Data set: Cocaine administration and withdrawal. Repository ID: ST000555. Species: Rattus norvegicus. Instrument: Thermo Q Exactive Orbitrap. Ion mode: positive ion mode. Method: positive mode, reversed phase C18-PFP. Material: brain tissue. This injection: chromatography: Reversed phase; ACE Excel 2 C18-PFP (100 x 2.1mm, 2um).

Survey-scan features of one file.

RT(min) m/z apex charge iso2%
0.69 268.2 4.9e4 - -
0.69 266.2 3.7e4 - -
0.69 348.1 3.6e4 - -
0.69 319.9 3.2e4 - -
0.70 261.1 8.7e4 - -
0.70 159.1 8.4e4 - -
0.70 179.1 8.1e4 - -
0.70 383.8 7.7e4 1 -
0.70 353.0 7.6e4 - -
0.70 376.7 5.9e4 - -
0.70 432.7 5.7e4 - -
0.70 345.7 3.5e4 - -
0.70 431.9 3.1e4 - -
0.70 177.1 3.0e4 - -
0.70 538.6 1.3e5 1 -
0.70 197.0 1.3e5 - -
0.70 294.9 1.0e5 - -
0.70 304.3 8.7e4 - -
0.70 262.1 5.6e4 - -
0.70 273.0 4.6e4 - -
0.70 522.2 4.4e4 - -
0.70 270.9 3.7e4 - -
0.70 627.8 3.7e4 - -
0.70 489.9 3.5e4 1 -
0.71 131.1 1.1e5 - -
0.71 529.8 1.0e5 1 -
0.71 522.8 7.7e4 - -
0.71 195.0 7.3e4 - -
0.71 538.1 7.3e4 - -
0.71 796.9 7.1e4 1 -
0.71 282.1 7.1e4 - -
0.71 528.8 4.9e4 - -
0.71 255.1 4.8e4 - -
0.71 773.9 3.7e4 - -
0.71 620.8 2.9e4 - -
0.72 782.1 1.2e5 - -
0.72 196.0 8.7e4 - -
0.72 282.8 7.5e4 - -
0.72 133.3 7.4e4 - -
0.72 774.6 5.2e4 - -
0.72 455.0 4.9e4 - -
0.72 264.9 4.7e4 - -
0.72 676.4 4.2e4 - -
0.72 954.4 3.9e4 - -
0.72 601.9 3.7e4 - -
0.72 612.4 3.6e4 - -
0.72 699.8 3.1e4 - -
0.72 741.7 2.8e4 - -
0.72 880.5 8.3e4 1 14
0.72 446.0 6.4e4 1 -
0.72 643.6 3.9e4 1 -
0.72 434.7 3.3e4 - -
0.73 207.1 6.4e4 - -
0.73 880.1 6.1e4 - -
0.73 295.9 3.5e4 - -
0.73 684.1 2.8e4 - -
0.74 176.0 1.0e5 - -
0.74 701.7 1.0e5 1 -
0.74 287.9 8.7e4 - -
0.74 157.1 6.0e4 - -
0.74 799.6 4.7e4 1 25
0.74 471.9 4.2e4 - -
0.74 798.7 3.5e4 - -
0.74 661.6 3.2e4 - -
0.74 449.9 3.1e4 - -
0.74 337.0 1.2e5 - -
0.74 214.0 9.7e4 - -
0.74 173.9 5.7e4 - -
0.74 239.1 4.5e4 - -
0.74 302.9 4.4e4 - -
0.74 417.0 3.4e4 - -
0.75 620.0 5.1e4 - -
0.75 126.0 4.1e4 - -
0.75 393.7 3.1e4 - -
0.76 161.1 7.1e4 - -
0.76 238.2 6.4e4 - -
0.76 944.7 4.8e4 - -
0.76 863.8 2.9e4 - -
0.76 301.9 1.2e5 - -
0.76 190.1 9.5e4 - -
0.77 124.3 8.7e4 - -
0.77 266.1 6.7e4 - -
0.77 235.2 5.4e4 1 -
0.77 352.2 4.5e4 - -
0.77 596.7 3.1e4 - -
0.78 426.9 9.1e4 1 -
0.78 606.2 7.6e4 - -
0.78 369.8 6.6e4 - -
0.78 217.1 3.2e4 - -
0.79 198.1 1.2e5 - -
0.79 508.2 8.8e4 - -
0.79 555.6 4.9e4 - -
0.79 155.2 3.1e4 - -
0.79 856.5 8.4e4 1 14
0.79 525.0 7.6e4 - -
0.79 757.9 5.4e4 - -
0.79 676.9 4.3e4 1 -
0.79 774.8 4.2e4 - -
0.79 805.7 3.1e4 1 -
0.80 428.9 6.3e4 1 -
0.80 856.7 4.3e4 1 27
0.80 855.9 3.1e4 - -
0.81 503.9 9.5e4 - -
0.81 990.7 4.0e4 1 -
0.81 486.1 7.9e4 - -
0.81 203.2 7.5e4 - -
0.81 325.0 6.8e4 - -
0.81 678.9 4.3e4 1 -
0.82 168.2 1.1e5 - -
0.82 343.0 3.5e4 - -
0.83 306.1 6.1e4 1 10
0.83 100.2 3.1e4 - -
0.85 123.1 7.8e4 - -
0.85 212.2 6.2e4 - -
0.86 295.1 7.5e4 1 -
0.87 130.2 8.7e4 - -
0.87 135.1 6.0e4 - -
0.88 152.1 1.0e5 - -
0.88 129.2 9.1e4 - -
0.88 351.2 5.3e4 1 -
0.89 683.3 1.2e5 - -
0.89 648.8 1.0e5 1 7
0.89 180.1 4.6e4 - -
0.89 124.3 8.3e4 - -
0.89 267.2 6.4e4 1 -
0.89 720.0 3.8e4 1 -
0.89 693.9 2.8e4 - -
0.90 143.2 4.0e4 - -
0.90 103.2 3.0e4 - -
0.91 249.2 7.6e4 1 -
0.91 212.2 4.4e4 - -
0.92 514.8 3.9e4 1 -
0.93 257.1 1.1e5 - -
0.93 141.2 6.8e4 - -
0.93 256.2 3.8e4 - -
0.93 224.2 3.6e4 - -
0.93 154.1 6.1e4 - -
0.93 348.2 3.9e4 1 -
0.93 231.1 3.1e4 - -
0.94 534.0 1.3e5 1 13
0.94 207.1 7.4e4 1 -
0.94 456.1 3.6e4 1 8
0.95 209.2 6.0e4 - -
0.95 247.2 2.9e4 - -
0.95 178.0 9.5e4 - -
0.95 297.7 2.9e4 - -
0.96 159.0 4.4e4 - -
0.96 177.2 3.6e4 - -
0.96 304.9 3.2e4 - -
0.97 360.7 1.1e5 1 -
0.97 487.0 1.1e5 1 -
0.97 318.9 4.9e4 - -
0.97 233.2 3.7e4 - -
0.98 425.0 3.0e4 - -
0.99 238.1 3.5e4 - -
0.99 265.1 3.5e4 - -
1.00 157.2 5.6e4 - -
1.00 946.1 5.5e4 1 23
1.00 219.1 4.7e4 - -
1.01 148.1 7.3e4 - -
1.01 217.2 6.8e4 1 -
1.01 837.8 6.4e4 - -
1.01 882.0 6.1e4 1 15
1.01 927.8 3.2e4 - -
1.02 113.1 1.2e5 - -
1.02 104.2 6.5e4 - -
1.02 855.7 4.7e4 - -
1.03 245.1 5.3e4 - -
1.04 810.8 1.0e5 1 9
1.04 856.3 5.4e4 1 -
1.04 227.7 4.9e4 - -
1.04 837.2 4.3e4 - -
1.04 180.1 3.5e4 - -
1.04 300.3 2.9e4 - -
1.05 845.3 1.2e5 - -
1.05 926.8 6.1e4 - -
1.05 164.1 3.4e4 - -
1.05 641.7 2.9e4 - -
1.05 168.1 1.1e5 - -
1.05 182.0 3.8e4 - -
1.05 167.2 3.3e4 - -
1.06 324.2 6.1e4 1 -
1.06 261.8 4.7e4 1 18
1.06 252.1 4.2e4 - -
1.06 230.0 3.0e4 - -
1.07 203.2 7.9e4 - -
1.07 166.7 6.1e4 - -
1.07 192.2 3.2e4 - -
1.08 996.9 7.1e4 - -
1.08 996.4 7.1e4 1 -
1.08 521.2 3.0e4 - -
1.09 352.8 1.2e5 1 -
1.09 840.7 5.5e4 1 -
1.09 369.6 4.4e4 - -
1.09 226.8 4.3e4 - -
1.09 838.5 3.9e4 1 -
1.09 919.9 3.9e4 1 -
1.09 176.1 1.2e5 - -
1.09 925.0 5.6e4 1 -
1.09 839.2 5.0e4 - -
